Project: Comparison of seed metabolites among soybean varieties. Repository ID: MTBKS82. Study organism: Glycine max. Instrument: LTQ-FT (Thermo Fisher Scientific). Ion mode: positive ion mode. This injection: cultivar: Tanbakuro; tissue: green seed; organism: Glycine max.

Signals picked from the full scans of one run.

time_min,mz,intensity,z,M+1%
33.89,745.524,1.2e3,-,-
33.93,1123.512,7.3e2,-,-
33.98,1053.566,2.9e3,-,-
33.98,1102.752,1.6e3,-,-
33.98,470.357,1.3e3,-,-
33.98,357.271,1.2e3,-,-
33.98,224.186,1.1e3,-,-
33.98,625.248,1.0e3,-,-
34.02,810.325,1.2e3,2,119
34.02,1118.855,1.0e3,-,-
34.02,1140.617,9.3e2,-,-
34.06,1118.775,2.7e3,1,64
34.06,714.608,1.8e3,-,-
34.06,608.273,1.2e3,-,-
34.06,782.573,9.3e2,-,-
34.11,1125.684,1.7e3,-,-
34.11,1123.594,9.5e2,-,-
34.11,1123.734,8.7e2,-,-
34.15,1133.744,3.4e3,-,-
34.15,378.015,2.4e3,-,-
34.15,810.441,1.9e3,-,-
34.15,1121.733,1.8e3,-,-
34.15,1139.701,1.2e3,-,-
34.15,714.640,1.0e3,-,-
34.19,1115.565,4.1e3,-,-
34.19,810.350,1.3e3,-,-
34.19,745.469,8.8e2,-,-
34.23,715.591,2.2e3,-,-
34.23,703.510,1.3e3,-,-
34.27,551.854,1.5e3,-,-
34.27,717.527,1.3e3,-,-
34.27,405.204,7.3e2,-,-
34.32,469.354,3.5e3,-,-
34.32,1119.817,1.8e3,-,-
34.32,1101.829,1.3e3,-,-
34.36,357.268,2.5e3,2,46
34.36,376.019,2.3e3,-,-
34.36,1123.709,2.3e3,1,66
34.36,609.265,1.8e3,-,-
34.36,859.534,1.7e3,-,-
34.36,1118.552,1.5e3,-,-
34.36,714.454,1.4e3,-,-
34.36,739.530,1.4e3,-,-
34.36,405.197,1.1e3,-,-
34.36,716.542,9.7e2,-,-
34.40,540.947,3.9e3,-,-
34.40,609.269,2.1e3,-,-
34.40,1140.702,1.3e3,-,-
34.40,810.897,1.2e3,-,-
34.40,1102.644,1.2e3,-,-
34.40,1139.743,8.8e2,-,-
34.40,559.342,8.2e2,-,-
34.40,1124.556,8.0e2,-,-
34.44,1132.742,4.6e3,-,-
34.44,1124.680,3.8e3,-,-
34.44,609.295,3.6e3,-,-
34.44,677.374,3.0e3,-,-
34.44,236.184,2.8e3,-,-
34.44,235.177,2.5e3,-,-
34.44,1134.747,2.1e3,-,-
34.44,740.514,1.6e3,-,-
34.44,738.434,1.2e3,-,-
34.44,1139.565,1.1e3,-,-
34.44,714.625,9.9e2,-,-
34.44,357.256,8.9e2,-,-
34.44,1124.741,8.6e2,-,-
34.48,711.496,1.1e3,-,-
34.53,1118.596,1.3e3,-,-
34.53,382.030,8.6e2,-,-
34.56,1119.643,1.7e3,-,-
34.56,1123.758,1.3e3,-,-
34.56,715.608,9.8e2,-,-
34.56,376.014,9.5e2,-,-
34.60,378.016,2.4e3,-,-
34.60,1119.555,1.1e3,-,-
34.60,923.852,1.1e3,-,-
34.60,716.509,1.0e3,-,-
34.63,307.821,3.3e3,3,34
34.63,923.689,3.1e3,1,53
34.63,923.279,2.8e3,3,255
34.63,376.019,2.2e3,-,-
34.63,378.029,2.1e3,-,-
34.63,462.258,2.0e3,2,75
34.63,1102.619,1.8e3,-,-
34.63,811.375,1.4e3,-,-
34.63,1120.693,1.3e3,-,-
34.63,625.291,9.2e2,-,-
34.66,307.838,4.0e3,3,43
34.66,461.709,3.8e3,2,49
34.66,461.760,3.6e3,2,40
34.66,461.724,3.5e3,2,53
34.66,461.730,3.3e3,-,-
34.66,924.619,3.1e3,1,35
34.66,307.823,3.0e3,3,58
34.66,462.754,2.2e3,-,-
34.66,1101.642,1.9e3,-,-
34.66,307.842,1.9e3,-,-
34.66,307.816,1.7e3,-,-
34.66,924.312,1.5e3,3,155
34.66,307.841,1.5e3,-,-
34.66,923.144,1.4e3,-,-
34.66,1102.535,1.3e3,-,-
34.66,376.054,1.2e3,-,-
34.66,715.628,9.6e2,-,-
34.66,462.204,8.4e2,-,-
34.69,923.224,2.0e3,2,92
34.69,1494.575,1.8e3,-,-
34.69,923.233,1.7e3,2,113
34.69,307.829,1.4e3,-,-
34.69,923.826,1.2e3,-,-
34.69,461.679,8.6e2,-,-
34.73,376.032,2.3e3,-,-
34.73,923.067,7.5e2,-,-
34.76,1009.502,4.5e3,1,63
34.79,715.540,2.3e3,-,-
34.79,380.023,1.4e3,-,-
34.79,382.030,1.3e3,-,-
34.79,461.770,1.3e3,-,-
34.83,559.342,9.8e2,-,-
34.83,810.827,9.5e2,-,-
34.87,1039.548,2.3e3,1,73
34.87,717.526,1.5e3,-,-
34.87,714.453,1.0e3,-,-
34.91,469.354,3.9e3,-,-
34.91,1118.775,3.1e3,-,-
34.91,714.608,1.7e3,-,-
34.91,609.229,1.7e3,-,-
34.91,1123.509,9.7e2,-,-
34.91,745.541,9.5e2,-,-
34.96,1118.639,2.6e3,-,-
34.96,1123.709,2.5e3,-,-
34.96,716.540,1.7e3,-,-
34.96,610.298,1.1e3,-,-
34.96,380.026,1.0e3,-,-
34.96,609.318,8.4e2,-,-
35.00,714.626,1.4e3,-,-
35.00,1139.560,1.1e3,-,-
35.00,738.565,1.1e3,-,-
35.04,540.947,3.8e3,3,59
35.04,266.233,1.9e3,-,-
35.04,810.394,1.5e3,-,-
35.04,810.327,1.4e3,-,-
35.04,1124.553,1.2e3,-,-
35.04,357.282,8.0e2,-,-
35.08,715.575,3.6e3,1,38
35.08,376.019,2.0e3,-,-
35.08,1133.709,1.1e3,-,-
35.13,378.015,2.4e3,-,-
35.13,778.539,1.6e3,-,-
35.13,745.487,1.1e3,-,-
35.17,715.486,2.7e3,-,-
35.17,693.450,1.3e3,-,-
35.17,1104.710,1.2e3,-,-
35.17,357.774,9.5e2,-,-
35.17,685.451,8.5e2,-,-
35.21,714.573,5.0e3,-,-
35.21,716.524,3.4e3,-,-
35.21,391.286,1.7e3,-,-
35.21,810.895,1.6e3,-,-
35.21,1140.619,1.3e3,-,-
35.21,1123.757,9.6e2,-,-
35.25,540.612,4.1e3,-,-
35.25,357.268,2.3e3,-,-
35.25,609.266,1.9e3,-,-
35.25,728.524,1.2e3,-,-
35.25,786.602,1.2e3,-,-
35.29,754.503,9.4e2,-,-
35.33,376.019,2.1e3,-,-
35.33,551.854,1.5e3,-,-
35.33,610.234,8.4e2,-,-
35.37,378.015,2.4e3,-,-
35.37,893.968,2.2e3,-,-
35.37,1118.861,1.4e3,-,-
35.37,357.769,1.4e3,-,-
35.37,446.720,1.2e3,-,-
35.37,378.051,1.2e3,-,-
35.37,236.180,1.0e3,-,-
35.37,745.464,9.7e2,-,-
35.37,1132.827,8.5e2,-,-
35.41,446.746,2.7e3,2,61
35.41,446.760,1.8e3,-,-
35.41,761.447,1.3e3,-,-
35.45,893.359,1.2e3,-,-
35.45,378.047,1.1e3,-,-
35.45,714.455,1.1e3,-,-
35.45,625.291,9.6e2,-,-
35.45,357.256,9.4e2,-,-
35.49,382.029,1.4e3,-,-
35.49,1120.694,1.4e3,-,-
35.49,1102.580,1.4e3,-,-
35.49,714.423,9.8e2,-,-
35.49,357.261,7.6e2,-,-
35.54,1494.578,1.4e3,-,-
35.54,1139.572,1.1e3,-,-
35.58,1009.502,2.5e3,-,-
35.58,1101.643,1.3e3,-,-
35.58,716.510,1.2e3,-,-
35.58,357.252,1.0e3,-,-
35.62,717.561,2.1e3,-,-
35.62,626.279,2.0e3,-,-
35.62,810.393,1.4e3,-,-
35.62,1118.855,1.0e3,-,-
35.66,377.041,2.5e3,-,-
35.66,715.608,1.4e3,-,-
35.66,376.050,1.0e3,-,-
35.70,715.522,4.3e3,-,-
35.70,1120.755,2.4e3,-,-
35.70,1101.786,2.2e3,-,-
35.70,266.232,1.7e3,-,-
35.70,763.531,1.6e3,-,-
35.70,782.572,1.5e3,-,-
35.70,745.540,1.1e3,-,-
35.70,739.436,9.0e2,-,-
35.70,1118.894,8.7e2,-,-
35.70,1133.796,8.6e2,-,-
35.70,715.459,7.2e2,-,-
35.74,716.545,1.3e3,-,-
35.78,810.392,1.4e3,2,117
35.78,1119.866,9.7e2,-,-
35.82,551.352,2.6e3,-,-
35.82,714.468,1.7e3,-,-
35.82,714.441,1.1e3,-,-
35.82,610.234,7.3e2,-,-
35.86,376.019,2.5e3,-,-
35.86,710.484,1.6e3,-,-
35.86,357.769,1.2e3,-,-
35.86,559.844,1.1e3,-,-
35.86,117.589,9.4e2,-,-
35.86,1133.832,8.3e2,-,-
35.90,1147.759,1.8e3,-,-
35.90,1139.701,1.5e3,-,-
35.90,357.774,1.0e3,-,-
35.90,756.594,9.6e2,-,-
35.90,559.855,8.9e2,-,-
35.94,597.303,4.4e3,1,46
35.94,1118.775,3.2e3,-,-
35.94,614.330,2.8e3,-,-
35.94,811.919,2.7e3,-,-
35.94,357.277,1.2e3,-,-
35.94,756.534,9.5e2,-,-
35.94,1133.704,9.3e2,-,-
35.94,379.031,9.1e2,-,-
35.98,1132.791,1.0e3,-,-
35.98,810.828,9.7e2,-,-
36.02,715.542,2.9e3,-,-
36.02,378.015,2.4e3,-,-
36.02,1118.599,1.6e3,-,-
36.02,376.052,9.6e2,-,-
36.02,714.408,9.1e2,-,-
36.02,610.246,8.0e2,-,-
36.06,608.393,2.6e3,-,-
36.06,1118.636,2.2e3,-,-
36.06,1118.851,1.6e3,-,-
36.06,714.641,1.3e3,-,-
36.06,811.378,9.8e2,-,-
36.10,540.613,4.5e3,-,-
36.10,357.268,2.0e3,-,-
36.10,1059.575,2.0e3,-,-
36.14,357.255,8.7e2,-,-
36.18,1123.763,1.1e3,-,-
36.18,738.394,9.1e2,-,-
36.22,369.245,1.6e3,-,-
36.22,609.395,1.0e3,-,-
36.27,762.529,2.7e3,-,-
36.27,810.942,2.0e3,-,-
36.27,470.357,1.2e3,-,-
36.27,810.349,1.2e3,-,-
36.27,746.462,9.9e2,-,-
36.27,377.033,9.7e2,-,-
36.27,369.233,9.7e2,-,-
36.27,781.596,8.6e2,-,-
36.27,716.593,7.7e2,-,-
36.30,1119.781,2.1e3,-,-
36.34,304.634,1.7e3,-,-
36.34,1140.617,1.1e3,-,-
36.34,117.589,9.2e2,-,-
36.34,378.051,7.9e2,-,-
36.38,811.920,2.5e3,-,-
36.38,1104.704,1.4e3,-,-
36.38,756.577,1.3e3,-,-
36.38,1102.579,1.2e3,-,-
36.38,738.603,1.1e3,-,-
36.38,357.774,1.1e3,-,-
36.38,1123.734,1.0e3,-,-
36.42,717.527,2.2e3,-,-
36.42,266.233,1.9e3,-,-
36.42,610.308,8.1e2,-,-
36.46,782.574,1.4e3,-,-
36.46,610.259,1.3e3,-,-
36.46,357.284,7.5e2,-,-
36.50,378.016,2.2e3,-,-
36.50,1124.713,1.7e3,-,-
36.50,1140.706,1.1e3,-,-
36.50,380.027,9.6e2,-,-
36.54,376.019,2.2e3,-,-
36.54,391.284,2.0e3,-,-
36.54,380.042,1.4e3,-,-
36.54,717.562,1.3e3,-,-
36.54,1101.832,1.1e3,-,-
36.54,376.054,8.5e2,-,-
36.54,376.013,7.7e2,-,-
36.58,855.503,2.5e3,-,-
36.58,778.538,1.8e3,-,-
36.58,188.017,1.4e3,-,-
36.58,1123.757,7.8e2,-,-
36.58,715.472,7.6e2,-,-
36.62,739.486,2.0e3,-,-
36.62,620.392,1.7e3,-,-
36.62,714.440,1.4e3,-,-
36.62,1119.862,1.1e3,-,-
36.62,1123.506,1.0e3,-,-
36.66,609.267,1.9e3,-,-
36.66,405.197,1.2e3,-,-
36.66,745.460,1.1e3,-,-
36.66,1102.621,7.4e2,-,-
36.69,249.206,2.2e3,-,-
36.69,1121.732,2.0e3,-,-
36.69,873.532,1.0e3,-,-
36.69,811.376,9.7e2,-,-
36.69,781.535,7.6e2,-,-
36.73,376.048,1.9e3,-,-
36.73,625.291,1.2e3,-,-
36.73,714.626,1.2e3,-,-
36.73,357.277,1.2e3,-,-
36.73,738.620,1.1e3,-,-
36.77,541.281,2.4e3,-,-
36.77,378.015,2.3e3,-,-
36.77,1123.710,2.0e3,-,-
36.77,710.484,1.3e3,-,-
36.77,369.264,1.3e3,-,-
36.77,1119.557,1.2e3,-,-
36.77,810.828,1.1e3,-,-
36.77,604.369,1.0e3,-,-
36.77,1132.834,8.0e2,-,-
36.81,378.040,3.2e3,-,-
36.81,1119.827,1.9e3,-,-
36.81,780.606,1.5e3,1,56
36.81,1142.661,1.0e3,-,-
36.81,1118.896,9.3e2,-,-
36.85,872.529,1.7e3,-,-
36.89,603.365,2.0e3,-,-
36.89,810.394,1.6e3,-,-
36.89,739.422,1.0e3,-,-
36.92,810.326,1.3e3,-,-
36.96,763.533,1.4e3,-,-
36.96,559.342,1.2e3,-,-
36.96,1103.618,7.7e2,-,-
37.00,1123.588,1.1e3,-,-
37.00,1132.665,9.2e2,-,-
37.00,188.017,7.7e2,-,-
37.04,715.538,2.4e3,1,54
37.04,573.488,1.8e3,-,-
37.04,1119.644,1.6e3,-,-
37.08,369.255,1.3e3,-,-
37.12,376.032,1.9e3,-,-
37.12,780.592,1.7e3,-,-
37.12,1104.709,1.4e3,-,-
37.15,715.510,4.7e3,-,-
37.15,811.443,1.2e3,-,-
37.15,745.471,1.2e3,-,-
37.15,1119.602,9.9e2,-,-
37.19,518.287,2.0e3,-,-
37.19,1101.577,1.4e3,1,79
37.19,1119.823,1.3e3,-,-
37.23,259.158,1.8e3,-,-
37.23,745.523,1.8e3,-,-
37.23,738.382,1.1e3,-,-
37.26,259.160,2.0e3,-,-
37.26,745.542,1.4e3,-,-
37.26,378.053,9.4e2,-,-
37.30,1494.574,2.4e3,-,-
37.30,378.010,1.5e3,-,-
37.30,738.353,1.3e3,-,-
37.30,369.226,7.9e2,-,-
37.33,860.537,2.2e3,-,-
37.33,332.272,1.4e3,-,-
37.33,304.643,9.2e2,-,-
37.37,609.307,2.6e3,-,-
37.37,376.019,2.3e3,-,-
37.37,198.185,1.6e3,-,-
37.37,625.248,1.1e3,-,-
37.37,810.479,1.0e3,-,-
37.37,609.242,1.0e3,-,-
37.42,1120.696,1.5e3,-,-
37.42,739.404,1.1e3,-,-
37.46,346.296,1.3e3,-,-
37.46,332.285,1.3e3,-,-
37.46,717.528,1.1e3,-,-
37.46,811.376,1.1e3,-,-
37.49,551.853,1.8e3,-,-
37.49,198.186,1.2e3,-,-
37.49,611.288,1.2e3,-,-
37.49,332.265,1.0e3,-,-
37.49,236.179,9.9e2,-,-
37.53,1123.710,1.9e3,-,-
37.53,376.059,1.1e3,-,-
37.53,810.350,9.9e2,-,-
37.56,236.184,2.6e3,-,-
37.56,478.262,1.9e3,-,-
37.56,738.657,1.3e3,-,-
